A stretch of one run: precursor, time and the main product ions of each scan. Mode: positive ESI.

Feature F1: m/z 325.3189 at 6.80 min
#ProductMz | height [%]
115.0581 | 24
121.0151 | 18
143.1006 | 27
188.7792 | 20
191.1770 | 20
247.2439 | 26
266.0195 | 27
266.2563 | 30
282.2863 | 24
282.3131 | 37
286.9250 | 3
291.6796 | 7
297.0692 | 10
315.3814 | 24
325.3219 | 100

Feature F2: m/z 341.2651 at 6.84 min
#ProductMz | height [%]
89.0589 | 8
149.0994 | 10
164.9316 | 10
166.1569 | 11
168.7942 | 1
172.0906 | 9
174.0418 | 11
200.0564 | 12
214.1429 | 10
222.8740 | 7
224.0747 | 8
233.1497 | 2
244.8689 | 9
265.0232 | 14
265.1549 | 13
266.1572 | 8
283.1472 | 6
294.2472 | 10
300.0046 | 3
301.1869 | 7
320.6839 | 12
322.3273 | 11
327.2001 | 8
329.0656 | 5
339.3337 | 13
339.3624 | 10
341.2666 | 100

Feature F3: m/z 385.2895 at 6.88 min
#ProductMz | height [%]
115.0498 | 16
129.0487 | 11
154.0603 | 18
155.0515 | 8
172.0664 | 2
178.1277 | 14
183.1485 | 18
199.0586 | 14
249.1487 | 6
260.7445 | 2
262.9322 | 14
267.0489 | 10
293.1727 | 18
308.9572 | 11
324.3137 | 13
338.3414 | 29
338.4021 | 6
339.3427 | 20
342.1172 | 15
343.1292 | 18
365.2248 | 5
383.1881 | 5
383.2699 | 22
385.2908 | 100

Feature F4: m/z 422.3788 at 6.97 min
#ProductMz | height [%]
90.9814 | 95
114.0887 | 81
154.0565 | 45
157.0246 | 68
179.1893 | 53
191.1211 | 87
215.0815 | 56
216.8755 | 63
221.1063 | 65
238.2080 | 94
252.0303 | 76
254.0164 | 56
259.1565 | 77
273.9240 | 98
277.1119 | 55
288.9215 | 34
296.0995 | 65
307.2983 | 60
311.1265 | 56
315.1372 | 48
329.1570 | 79
331.3139 | 89
336.8557 | 60
350.3435 | 35
355.2092 | 55
359.2375 | 32
361.2186 | 69
361.7932 | 68
364.1720 | 56
365.1971 | 58
381.0883 | 58
382.8291 | 40
385.2955 | 44
406.3690 | 44
407.2352 | 44
422.3794 | 100

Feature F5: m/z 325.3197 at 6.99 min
#ProductMz | height [%]
86.9030 | 7
97.0978 | 58
103.0762 | 59
138.9998 | 7
200.1208 | 100
208.1394 | 70
212.0760 | 63
212.1745 | 66
213.1980 | 63
219.2054 | 73
240.0792 | 92
246.0709 | 45
246.9231 | 7
256.1617 | 7
264.2627 | 46
266.2769 | 55
266.7085 | 44
266.9391 | 51
285.2839 | 62
290.9208 | 27
307.2166 | 65
307.2620 | 51
320.2101 | 30

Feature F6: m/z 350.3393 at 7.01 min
#ProductMz | height [%]
125.0289 | 16
151.1007 | 15
165.1586 | 23
179.0899 | 9
186.0988 | 6
220.9957 | 7
222.1173 | 11
252.1268 | 9
252.8060 | 12
277.1302 | 7
283.2771 | 13
289.1498 | 14
289.2107 | 12
291.2972 | 12
300.7517 | 1
305.9563 | 12
306.3216 | 9
326.8759 | 12
333.3055 | 17
348.1643 | 8
348.1977 | 10
350.3399 | 100

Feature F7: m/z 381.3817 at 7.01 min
#ProductMz | height [%]
82.9783 | 6
112.0733 | 70
127.0399 | 77
171.1292 | 41
186.1124 | 52
194.0751 | 54
226.2162 | 73
226.9435 | 39
229.7586 | 6
232.0849 | 70
241.0937 | 58
243.9453 | 60
259.1199 | 30
268.1167 | 60
272.0665 | 85
275.0259 | 39
289.1464 | 45
297.0601 | 18
306.7741 | 6
310.9390 | 41
335.2903 | 51
338.3443 | 43
340.3624 | 6
340.8797 | 11
340.9825 | 61
352.3055 | 61
362.3430 | 49
364.2914 | 46
365.2901 | 64
375.2367 | 43
375.4062 | 34
379.3224 | 77
379.3611 | 52
381.3863 | 100

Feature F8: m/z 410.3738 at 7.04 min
#ProductMz | height [%]
96.9214 | 34
138.9832 | 32
156.9363 | 25
157.1307 | 35
159.0656 | 33
169.1038 | 38
181.0346 | 41
210.1921 | 39
233.0519 | 49
253.2200 | 20
265.0580 | 37
272.2039 | 52
278.2498 | 30
279.7109 | 47
321.3027 | 23
325.2026 | 21
341.2318 | 38
341.3604 | 26
348.3309 | 23
349.2777 | 32
350.3226 | 31
353.1714 | 23
356.0918 | 15
359.2406 | 17
359.3067 | 21
361.8853 | 13
361.9194 | 29
367.2721 | 22
371.1611 | 36
376.3164 | 67
377.3168 | 42
381.2528 | 38
393.3387 | 42
393.9659 | 31
408.4169 | 36
410.3701 | 100

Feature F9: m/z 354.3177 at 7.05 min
#ProductMz | height [%]
95.0148 | 44
99.0625 | 45
103.0557 | 50
115.0561 | 33
121.0633 | 33
131.0889 | 44
165.1300 | 47
172.0923 | 44
184.0103 | 44
188.0262 | 26
192.8854 | 23
194.1438 | 42
210.8841 | 24
226.9458 | 35
231.1704 | 32
235.0864 | 29
241.0837 | 26
241.2257 | 39
252.1703 | 29
253.2923 | 26
270.8210 | 31
278.2559 | 35
283.2896 | 38
307.2957 | 25
309.2870 | 24
313.2140 | 29
313.2953 | 33
316.0282 | 29
331.3011 | 100
332.3024 | 89
336.3130 | 32
337.2799 | 30
349.3328 | 44
350.7091 | 31
352.2037 | 26
354.3170 | 86

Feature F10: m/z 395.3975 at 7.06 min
#ProductMz | height [%]
82.9436 | 31
86.0596 | 37
158.9625 | 28
165.1607 | 21
171.1131 | 35
183.2129 | 25
195.1146 | 36
211.1874 | 28
222.1492 | 40
223.8921 | 41
241.2319 | 31
254.0967 | 39
258.9111 | 51
269.9514 | 19
279.2982 | 33
289.2977 | 44
295.1980 | 23
301.8517 | 27
310.7523 | 17
321.0207 | 23
332.2201 | 20
333.1666 | 19
334.3107 | 19
334.8780 | 32
337.1120 | 27
348.9427 | 30
351.1523 | 19
354.2738 | 22
370.3030 | 38
375.2124 | 20
376.3263 | 25
377.3308 | 29
378.3268 | 20
393.2749 | 25
393.3538 | 17
395.3922 | 100

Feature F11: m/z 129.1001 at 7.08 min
#ProductMz | height [%]
87.0546 | 25
93.9591 | 4
129.1014 | 100

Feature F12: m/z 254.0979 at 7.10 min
#ProductMz | height [%]
80.9474 | 26
87.0452 | 37
107.9686 | 25
119.0587 | 26
172.1002 | 76
173.0921 | 24
195.9757 | 32
207.0008 | 9
209.2351 | 14
211.1433 | 26
214.0159 | 27
219.1156 | 27
220.1085 | 14
237.2181 | 27
252.1703 | 48
254.0956 | 100

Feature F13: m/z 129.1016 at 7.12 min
#ProductMz | height [%]
116.6734 | 23
129.1029 | 100

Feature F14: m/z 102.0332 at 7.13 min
#ProductMz | height [%]
79.0146 | 43
88.0203 | 100
90.8759 | 9
97.0255 | 28

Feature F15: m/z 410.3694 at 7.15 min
#ProductMz | height [%]
103.0360 | 63
133.0809 | 54
149.0152 | 47
149.1317 | 35
191.1431 | 52
198.1858 | 42
208.1231 | 45
231.1206 | 28
253.2243 | 40
265.1465 | 29
266.1737 | 34
278.8216 | 40
283.0403 | 39
303.1432 | 39
303.1778 | 63
304.1756 | 28
315.0938 | 31
325.1713 | 56
327.2072 | 32
338.3437 | 79
339.3330 | 35
339.3916 | 42
345.1738 | 42
348.2947 | 47
349.3121 | 43
353.2956 | 29
357.2980 | 29
365.1758 | 55
366.1841 | 43
366.4124 | 32
367.1435 | 37
367.3607 | 35
376.3207 | 44
392.3504 | 35
393.3632 | 39
410.3700 | 100

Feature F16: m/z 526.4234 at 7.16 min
#ProductMz | height [%]
82.9431 | 29
85.1027 | 33
89.0580 | 27
133.0809 | 21
138.0041 | 3
153.0786 | 35
163.0356 | 26
183.1902 | 15
222.1034 | 27
247.1988 | 17
271.2612 | 28
273.1703 | 21
299.1960 | 23
317.8916 | 16
327.2093 | 45
330.3291 | 15
365.1614 | 22
391.1620 | 24
415.0135 | 13
415.1795 | 22
458.7542 | 14
460.8175 | 22
469.3498 | 20
479.3175 | 15
488.3261 | 3
489.2932 | 15
490.1907 | 19
497.3875 | 20
507.4724 | 16
509.3417 | 14
509.4025 | 58
510.4103 | 57
521.7693 | 13
523.4510 | 20
524.3657 | 21
526.4247 | 100

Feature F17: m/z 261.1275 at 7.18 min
#ProductMz | height [%]
162.0038 | 28
163.9964 | 55
184.0926 | 21
185.0975 | 28
188.0712 | 18
192.1364 | 35
229.2081 | 30
239.0396 | 35
241.2178 | 13
242.9532 | 26
261.1245 | 100

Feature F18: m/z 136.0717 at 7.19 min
#ProductMz | height [%]
117.9549 | 15
136.0714 | 100

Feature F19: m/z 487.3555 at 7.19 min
#ProductMz | height [%]
134.9942 | 6
147.1214 | 7
155.0509 | 9
172.0919 | 8
180.8947 | 9
190.0458 | 5
191.0612 | 8
211.2041 | 8
212.1008 | 10
213.1212 | 6
222.9346 | 10
224.0730 | 5
228.9353 | 5
243.1310 | 9
245.0195 | 4
254.0928 | 8
282.0320 | 6
285.1760 | 5
314.2027 | 4
315.1867 | 9
327.1796 | 6
341.0320 | 7
390.9313 | 2
430.7920 | 7
443.3652 | 8
446.1913 | 4
446.2585 | 2
467.3979 | 5
484.4035 | 6
484.8587 | 11
485.1082 | 6
485.1608 | 3
485.3185 | 7
485.3638 | 7
485.6821 | 7
487.3560 | 100

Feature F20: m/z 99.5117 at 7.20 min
#ProductMz | height [%]
81.7383 | 7
90.6621 | 7
99.5100 | 100

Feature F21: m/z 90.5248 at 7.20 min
#ProductMz | height [%]
79.0147 | 49
87.5636 | 17
88.0256 | 100
88.2495 | 4

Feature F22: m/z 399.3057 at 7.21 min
#ProductMz | height [%]
99.0747 | 1
165.8671 | 1
169.1065 | 11
187.0030 | 15
222.8794 | 7
236.8430 | 10
237.1124 | 10
239.0051 | 1
239.8634 | 13
241.1862 | 7
248.0645 | 3
295.1919 | 13
301.1828 | 7
311.1843 | 10
312.7505 | 12
341.2468 | 9
355.2072 | 13
356.2158 | 12
358.1321 | 5
359.2505 | 5
373.7591 | 1
380.9231 | 9
390.2929 | 15
396.1713 | 5
397.2285 | 7
397.2999 | 13
397.3950 | 7
399.3062 | 100

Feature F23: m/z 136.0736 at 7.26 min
#ProductMz | height [%]
118.9228 | 29
136.0745 | 100

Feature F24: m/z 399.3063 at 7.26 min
#ProductMz | height [%]
128.1066 | 24
133.0845 | 24
135.0042 | 18
143.0916 | 26
172.1033 | 11
203.1868 | 25
207.1023 | 19
209.1617 | 19
264.2400 | 21
269.1198 | 16
337.2298 | 23
341.1992 | 20
343.1336 | 31
346.1306 | 2
357.1885 | 18
360.3217 | 23
375.2059 | 14
390.0143 | 12
392.7479 | 16
393.0750 | 5
393.1420 | 5
393.2485 | 5
397.2565 | 10
397.3539 | 22
399.3026 | 100

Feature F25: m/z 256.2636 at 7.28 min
#ProductMz | height [%]
80.9408 | 6
85.1067 | 13
97.0625 | 3
98.1369 | 1
98.9896 | 3
106.0423 | 11
113.1303 | 8
118.9684 | 12
141.1623 | 10
146.1424 | 1
149.1258 | 8
172.0903 | 7
173.0981 | 10
197.1561 | 6
205.0730 | 1
211.9486 | 8
212.0354 | 11
219.1376 | 13
219.2099 | 7
233.9362 | 9
237.2472 | 7
238.2159 | 8
239.1494 | 10
251.9059 | 8
252.9452 | 10
253.7743 | 8
253.8472 | 6
254.0626 | 11
256.2627 | 100

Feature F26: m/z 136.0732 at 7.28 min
#ProductMz | height [%]
80.0987 | 4
117.9586 | 69
129.9472 | 23
136.0733 | 100

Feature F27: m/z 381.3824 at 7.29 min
#ProductMz | height [%]
135.0019 | 11
143.1154 | 18
147.1199 | 22
179.0287 | 8
184.9290 | 24
197.0278 | 22
205.0303 | 4
210.0368 | 2
225.0903 | 22
242.8937 | 9
250.0822 | 16
250.1042 | 19
252.8882 | 15
266.3352 | 16
268.1943 | 12
276.2307 | 22
278.9902 | 10
279.0167 | 5
285.1440 | 14
309.2550 | 14
320.1922 | 10
322.9160 | 17
323.2233 | 4
323.3127 | 18
331.2217 | 18
335.3231 | 18
336.3651 | 13
338.3517 | 14
348.2905 | 15
349.2967 | 8
353.8335 | 12
362.3336 | 16
378.3589 | 11
379.3425 | 18
379.3844 | 16
381.3822 | 100

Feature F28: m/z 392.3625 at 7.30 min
#ProductMz | height [%]
131.0828 | 39
177.1079 | 28
179.7877 | 16
183.0197 | 36
186.1178 | 3
195.1235 | 32
203.0565 | 3
220.8628 | 17
240.1346 | 26
261.0469 | 42
263.1359 | 12
264.9483 | 14
276.0325 | 32
289.2918 | 34
293.1529 | 23
304.3102 | 24
311.1985 | 26
322.1519 | 25
345.2435 | 13
346.8079 | 33
347.3153 | 44
349.3673 | 21
354.2338 | 48
368.2906 | 33
378.3357 | 23
390.2578 | 28
392.3611 | 100

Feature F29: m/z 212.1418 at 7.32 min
#ProductMz | height [%]
95.0846 | 30
111.1135 | 33
130.0877 | 28
143.9921 | 36
144.1472 | 28
170.9394 | 37
171.0928 | 21
183.1489 | 33
195.0374 | 24
195.1319 | 24
212.1423 | 100

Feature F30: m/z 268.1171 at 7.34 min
#ProductMz | height [%]
87.0421 | 19
97.1037 | 35
125.1378 | 28
138.9037 | 41
157.1010 | 22
167.1422 | 54
172.0940 | 47
174.8529 | 20
179.0234 | 40
186.1103 | 40
187.0031 | 28
194.0835 | 43
212.1455 | 37
212.1658 | 9
221.1406 | 51
224.1487 | 61
226.2462 | 34
251.2217 | 52
252.1206 | 15
254.1894 | 59
268.1181 | 100

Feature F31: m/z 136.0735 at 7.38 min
#ProductMz | height [%]
85.9788 | 2
95.0613 | 30
115.9732 | 22
130.9509 | 14
136.0737 | 100

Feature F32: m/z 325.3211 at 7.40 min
#ProductMz | height [%]
78.0602 | 18
83.0888 | 34
95.0865 | 24
97.1037 | 31
129.1529 | 26
193.1540 | 27
198.2017 | 9
211.1447 | 32
212.1381 | 14
224.0357 | 19
251.9817 | 23
267.2673 | 31
282.2675 | 28
286.2733 | 30
304.1334 | 18
323.3080 | 31
325.3175 | 100

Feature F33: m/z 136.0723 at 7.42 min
#ProductMz | height [%]
110.0785 | 47
118.0636 | 26
136.0727 | 100

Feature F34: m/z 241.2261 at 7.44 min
#ProductMz | height [%]
99.0410 | 28
113.1345 | 100
145.1155 | 5
158.0793 | 24
163.0776 | 38
169.1272 | 32
172.1022 | 49
183.2134 | 54
196.1022 | 39
201.1852 | 27

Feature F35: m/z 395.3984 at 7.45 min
#ProductMz | height [%]
88.9029 | 14
114.0943 | 24
140.0469 | 31
164.9259 | 24
185.8816 | 29
217.1580 | 38
233.0638 | 36
244.8462 | 22
275.0716 | 4
280.2197 | 4
303.9420 | 31
312.1070 | 28
322.3118 | 52
328.8805 | 25
335.2095 | 33
338.3217 | 50
348.8057 | 27
349.2886 | 40
350.3372 | 32
352.9955 | 15
353.2758 | 29
357.2893 | 33
361.3482 | 23
362.3466 | 9
378.3427 | 25
393.2122 | 78
393.3420 | 20
393.3664 | 31
393.4057 | 29
395.3962 | 100

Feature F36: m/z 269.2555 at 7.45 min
#ProductMz | height [%]
98.9776 | 52
100.0466 | 92
101.0654 | 21
132.9833 | 68
155.0564 | 69
158.0115 | 56
186.1148 | 53
208.0930 | 56
209.1843 | 27
225.1943 | 55
226.2487 | 100

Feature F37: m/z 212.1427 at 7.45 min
#ProductMz | height [%]
114.0348 | 20
130.0807 | 34
132.0198 | 21
145.0506 | 26
164.9259 | 19
165.1583 | 27
170.0953 | 17
173.0929 | 37
212.1408 | 100

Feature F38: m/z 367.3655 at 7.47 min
#ProductMz | height [%]
123.1174 | 68
124.0855 | 71
156.1675 | 48
158.0090 | 34
169.0208 | 94
172.0919 | 63
178.0639 | 8
196.1687 | 68
252.2253 | 51
263.1739 | 63
268.1058 | 60
286.8278 | 49
301.1822 | 100
307.3099 | 49
309.2822 | 66
322.8151 | 57
324.3279 | 51
329.2205 | 69
348.3193 | 58
350.3423 | 37
365.1335 | 43
365.1714 | 48
365.3462 | 63

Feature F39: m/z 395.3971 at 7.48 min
#ProductMz | height [%]
101.0693 | 17
125.0308 | 22
162.9072 | 20
165.1454 | 21
169.1268 | 22
179.0655 | 18
249.2177 | 17
257.0974 | 18
279.1223 | 10
293.8402 | 29
310.1640 | 19
333.3011 | 14
337.3203 | 16
350.3371 | 18
351.0854 | 15
353.2793 | 7
355.2289 | 7
355.8662 | 18
356.8984 | 11
378.3734 | 31
379.3447 | 15
393.3735 | 19
395.3971 | 100

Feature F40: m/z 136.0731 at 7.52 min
#ProductMz | height [%]
116.9772 | 20
117.9641 | 18
136.0712 | 100

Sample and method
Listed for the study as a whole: Homo sapiens, environmental samples
MS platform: maXis
Preparation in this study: Skin swabs extracted; C18 reversed-phase LC-MS/MS, positive mode, maXis qTOF.
Sample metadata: method: C18 reversed-phase, positive mode, maXis; material: hand wipe
Dataset: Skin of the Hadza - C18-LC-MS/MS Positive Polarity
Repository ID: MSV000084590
